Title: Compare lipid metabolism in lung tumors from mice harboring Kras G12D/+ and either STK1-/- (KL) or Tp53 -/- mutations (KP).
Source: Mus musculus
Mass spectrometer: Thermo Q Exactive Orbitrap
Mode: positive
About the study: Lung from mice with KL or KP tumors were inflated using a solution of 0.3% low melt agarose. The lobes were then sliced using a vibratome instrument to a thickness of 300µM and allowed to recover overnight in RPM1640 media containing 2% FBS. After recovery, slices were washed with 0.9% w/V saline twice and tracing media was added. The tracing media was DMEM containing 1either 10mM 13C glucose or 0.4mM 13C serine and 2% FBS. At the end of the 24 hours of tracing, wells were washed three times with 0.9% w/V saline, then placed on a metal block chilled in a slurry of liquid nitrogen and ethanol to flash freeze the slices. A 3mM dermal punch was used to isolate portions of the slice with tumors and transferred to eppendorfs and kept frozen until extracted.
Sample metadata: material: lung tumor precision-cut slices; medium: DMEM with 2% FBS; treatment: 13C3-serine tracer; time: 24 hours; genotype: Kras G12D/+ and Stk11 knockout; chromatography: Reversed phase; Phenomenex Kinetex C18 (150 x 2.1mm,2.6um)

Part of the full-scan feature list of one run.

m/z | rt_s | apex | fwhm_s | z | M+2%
763.584 | 714 | 1.4e6 | 10 | - | -
1437.072 | 714 | 1.0e6 | 4 | - | -
1447.057 | 714 | 8.9e5 | 5 | - | -
796.523 | 715 | 1.5e6 | 8 | - | -
768.534 | 715 | 1.4e6 | 5 | - | -
772.528 | 715 | 3.5e6 | 8 | 1 | -
1548.136 | 715 | 1.7e6 | 7 | - | -
778.574 | 715 | 1.2e6 | 13 | - | -
734.510 | 715 | 1.2e6 | 5 | - | -
1530.089 | 715 | 8.1e5 | 2 | - | -
1504.034 | 716 | 4.1e6 | 5 | 1 | -
746.512 | 716 | 2.3e6 | 5 | - | -
1438.026 | 716 | 1.8e6 | 3 | - | -
1462.027 | 716 | 1.8e6 | 4 | 1 | -
575.492 | 716 | 1.2e6 | 5 | - | -
792.564 | 716 | 8.5e5 | 5 | - | -
599.503 | 716 | 5.8e6 | 6 | 1 | 12
575.503 | 716 | 5.3e6 | 6 | 1 | -
1432.036 | 716 | 5.1e6 | 4 | 1 | 44
842.626 | 716 | 4.9e6 | 6 | 1 | 21
762.504 | 716 | 1.8e6 | 7 | - | -
835.594 | 716 | 1.8e6 | 5 | - | -
738.506 | 716 | 1.7e6 | 9 | - | -
1384.110 | 716 | 1.6e6 | 4 | 1 | -
1433.078 | 716 | 1.5e6 | 8 | - | -
1550.151 | 716 | 1.3e6 | 4 | - | -
1446.052 | 716 | 1.2e6 | 4 | - | -
1431.063 | 716 | 1.0e6 | 4 | - | -
1439.084 | 716 | 8.0e5 | 4 | - | -
1472.066 | 717 | 3.0e6 | 8 | 1 | -
800.579 | 717 | 2.8e6 | 6 | 1 | -
710.513 | 717 | 2.5e6 | 5 | - | -
1448.066 | 717 | 2.1e6 | 5 | 1 | -
882.601 | 717 | 2.0e6 | 5 | 1 | -
1440.040 | 717 | 1.9e6 | 7 | - | -
1408.073 | 717 | 1.8e6 | 4 | - | -
818.625 | 717 | 1.0e6 | 2 | - | -
648.496 | 717 | 4.9e6 | 5 | 1 | -
754.574 | 717 | 4.3e6 | 5 | 1 | -
793.547 | 717 | 1.6e6 | 6 | - | -
714.540 | 717 | 1.2e6 | 4 | - | -
678.507 | 717 | 7.4e5 | 7 | - | -
1424.104 | 718 | 3.0e6 | 7 | 1 | -
695.568 | 718 | 2.9e6 | 6 | - | -
816.590 | 718 | 1.7e6 | 7 | - | -
1640.162 | 718 | 1.5e6 | 4 | 1 | -
750.533 | 718 | 1.5e6 | 5 | - | -
1462.082 | 718 | 1.4e6 | 7 | 1 | -
739.509 | 718 | 1.4e6 | 6 | - | -
1532.102 | 718 | 1.1e6 | 4 | - | -
1508.101 | 718 | 9.6e5 | 6 | 1 | -
1528.130 | 718 | 5.2e6 | 5 | 1 | -
1573.102 | 718 | 2.8e6 | 7 | 1 | -
1438.122 | 718 | 2.6e6 | 3 | 1 | -
1530.049 | 718 | 2.1e6 | 7 | 1 | -
1486.083 | 718 | 1.9e6 | 6 | - | -
794.596 | 718 | 1.8e6 | 5 | - | -
770.569 | 718 | 1.4e6 | 8 | - | -
1488.041 | 718 | 1.3e6 | 5 | 1 | -
731.578 | 718 | 1.2e6 | 4 | - | -
1438.081 | 718 | 1.0e6 | 7 | - | -
1549.102 | 719 | 7.6e6 | 6 | 1 | -
768.590 | 719 | 5.4e6 | 7 | 1 | 18
1545.157 | 719 | 4.9e6 | 9 | - | -
742.574 | 719 | 4.1e6 | 5 | 1 | -
698.511 | 719 | 2.8e6 | 6 | - | -
754.536 | 719 | 2.1e6 | 7 | - | -
650.511 | 719 | 2.0e6 | 5 | - | -
1598.113 | 719 | 1.8e6 | 3 | - | -
605.550 | 719 | 1.3e6 | 10 | 1 | -
804.590 | 719 | 8.1e5 | 4 | - | -
718.564 | 720 | 5.5e6 | 2 | - | -
830.567 | 720 | 4.5e6 | 5 | 1 | -
840.575 | 720 | 2.8e6 | 7 | 1 | -
1553.132 | 720 | 2.5e6 | 5 | - | -
812.543 | 720 | 2.5e6 | 7 | - | -
522.597 | 720 | 2.5e6 | 7 | 1 | -
836.543 | 720 | 1.7e6 | 6 | - | -
1560.182 | 720 | 1.2e6 | 4 | - | -
1408.112 | 720 | 9.1e5 | 3 | - | -
827.779 | 720 | 1.8e6 | 6 | - | -
712.528 | 720 | 1.6e6 | 4 | 1 | -
750.595 | 720 | 1.2e6 | 4 | - | -
731.541 | 720 | 1.2e6 | 9 | - | -
860.606 | 720 | 1.0e6 | 5 | - | -
577.519 | 720 | 9.3e5 | 5 | - | -
724.680 | 720 | 8.3e5 | 6 | - | -
709.554 | 721 | 6.9e6 | 5 | 1 | 10
1506.047 | 721 | 3.7e6 | 8 | 1 | 88
1498.125 | 721 | 3.0e6 | 5 | 1 | -
1512.098 | 721 | 2.3e6 | 6 | - | -
1462.123 | 721 | 2.1e6 | 5 | 1 | -
728.522 | 721 | 1.3e6 | 4 | - | -
700.527 | 721 | 1.2e6 | 6 | - | -
788.543 | 721 | 1.2e6 | 6 | - | -
720.608 | 721 | 1.2e6 | 4 | 1 | -
793.568 | 721 | 8.1e5 | 6 | - | -
689.644 | 721 | 7.5e5 | 6 | - | -
928.832 | 721 | 7.1e5 | 3 | - | -
1531.149 | 721 | 5.2e6 | 5 | 1 | 35
1483.052 | 721 | 2.6e6 | 5 | - | -
813.546 | 721 | 1.9e6 | 6 | - | -
837.546 | 721 | 1.2e6 | 7 | - | -
900.801 | 721 | 9.7e5 | 6 | - | -
903.810 | 721 | 9.2e5 | 4 | - | -
825.773 | 721 | 9.1e5 | 4 | - | -
931.843 | 721 | 7.0e5 | 4 | - | -
907.794 | 721 | 6.3e5 | 3 | - | -
704.523 | 722 | 4.0e6 | 5 | 1 | -
625.519 | 722 | 2.9e6 | 5 | 1 | -
750.545 | 722 | 2.8e6 | 4 | - | -
1532.064 | 722 | 2.5e6 | 4 | 1 | 48
788.520 | 722 | 1.7e6 | 4 | 1 | -
1441.046 | 722 | 1.5e6 | 3 | - | -
1456.076 | 722 | 1.5e6 | 5 | 1 | -
868.642 | 722 | 1.3e6 | 4 | 1 | -
1434.083 | 722 | 1.2e6 | 8 | 1 | -
1416.041 | 722 | 1.0e6 | 3 | - | -
843.585 | 722 | 7.8e5 | 3 | - | -
696.494 | 722 | 7.4e5 | 3 | - | -
1453.098 | 722 | 7.2e5 | 4 | - | -
858.600 | 722 | 5.0e6 | 6 | 1 | -
1434.126 | 722 | 2.6e6 | 3 | 1 | -
1522.123 | 722 | 2.5e6 | 3 | 1 | -
780.590 | 722 | 2.2e6 | 4 | - | -
601.519 | 722 | 2.0e6 | 3 | 1 | -
1460.100 | 722 | 1.9e6 | 3 | - | -
1536.135 | 722 | 1.2e6 | 2 | - | -
1432.112 | 722 | 1.2e6 | 3 | 1 | -
657.235 | 722 | 1.2e6 | 3 | - | -
739.544 | 722 | 1.1e6 | 3 | - | -
824.769 | 722 | 1.0e6 | 5 | - | -
705.562 | 722 | 9.6e5 | 4 | - | -
1485.065 | 722 | 9.1e5 | 4 | - | -
848.617 | 722 | 8.7e5 | 3 | - | -
1531.098 | 722 | 8.1e5 | 4 | - | -
1194.817 | 722 | 8.0e5 | 2 | - | -
866.590 | 722 | 7.6e5 | 4 | - | -
627.535 | 722 | 7.1e5 | 3 | - | -
740.555 | 723 | 2.7e6 | 2 | 1 | -
795.628 | 723 | 2.3e6 | 4 | 1 | -
774.543 | 723 | 2.2e6 | 3 | - | -
1598.153 | 723 | 1.9e6 | 2 | 1 | 63
818.606 | 723 | 1.4e6 | 3 | - | -
1556.108 | 723 | 9.2e5 | 3 | - | -
604.493 | 723 | 8.6e5 | 5 | - | -
1574.153 | 723 | 6.4e6 | 3 | 1 | 50
1548.139 | 723 | 4.3e6 | 2 | 1 | -
812.654 | 723 | 4.2e6 | 5 | 1 | 32
1508.141 | 723 | 3.9e6 | 3 | 1 | 81
1436.139 | 723 | 3.7e6 | 3 | 1 | -
1427.123 | 723 | 2.3e6 | 4 | - | -
1581.150 | 723 | 1.7e6 | 2 | - | -
838.558 | 723 | 1.0e6 | 7 | - | -
1415.031 | 723 | 6.4e5 | 3 | - | -
1408.074 | 724 | 6.6e6 | 4 | 1 | 49
1480.130 | 724 | 5.7e6 | 4 | 1 | 53
1450.083 | 724 | 2.1e6 | 3 | 1 | -
1476.096 | 724 | 7.4e6 | 4 | 1 | -
1465.170 | 724 | 4.5e6 | 3 | 1 | -
1440.099 | 724 | 3.3e6 | 4 | 1 | 41
1335.849 | 724 | 8.2e5 | 3 | - | -
1426.118 | 725 | 2.3e6 | 5 | - | -
706.574 | 725 | 1.3e6 | 4 | - | -
1428.129 | 725 | 7.9e5 | 3 | - | -
677.531 | 726 | 1.5e6 | 5 | - | -
1474.149 | 727 | 2.7e6 | 5 | - | -
739.581 | 728 | 1.9e6 | 8 | - | -
607.509 | 728 | 1.1e6 | 7 | - | -
1507.150 | 729 | 3.3e6 | 4 | - | -
1426.084 | 729 | 3.9e6 | 4 | 1 | 61
1438.120 | 729 | 1.8e6 | 6 | 1 | -
704.558 | 730 | 5.5e6 | 5 | 1 | -
1496.049 | 730 | 4.4e6 | 5 | 1 | 86
676.528 | 730 | 3.0e6 | 8 | 1 | -
1558.160 | 730 | 1.8e6 | 4 | - | -
1514.095 | 730 | 1.8e6 | 3 | 1 | -
770.510 | 730 | 1.5e6 | 4 | - | -
551.503 | 730 | 1.4e6 | 4 | - | -
778.536 | 730 | 9.8e5 | 5 | - | -
835.603 | 731 | 5.4e6 | 5 | 1 | -
794.626 | 731 | 2.4e6 | 5 | - | -
1577.170 | 731 | 1.2e6 | 4 | - | -
1480.073 | 731 | 1.1e6 | 3 | - | -
1417.044 | 731 | 1.3e6 | 4 | - | -
816.589 | 732 | 4.4e6 | 5 | 1 | -
754.538 | 732 | 4.0e6 | 4 | 1 | -
583.508 | 732 | 3.2e6 | 5 | 1 | -
1550.152 | 732 | 3.1e6 | 5 | 1 | -
758.625 | 732 | 3.0e6 | 6 | - | -
1534.160 | 732 | 3.0e6 | 4 | 1 | -
746.509 | 732 | 2.9e6 | 4 | 1 | -
1560.173 | 732 | 2.7e6 | 4 | 1 | 62
1440.137 | 732 | 1.7e6 | 4 | 1 | -
1536.173 | 732 | 7.0e6 | 3 | 1 | 51
1434.091 | 732 | 5.2e6 | 4 | 1 | 40
1517.115 | 732 | 2.8e6 | 3 | - | -
730.538 | 732 | 1.7e6 | 6 | - | -
1576.165 | 732 | 1.2e6 | 7 | - | -
1507.093 | 732 | 1.0e6 | 6 | - | -
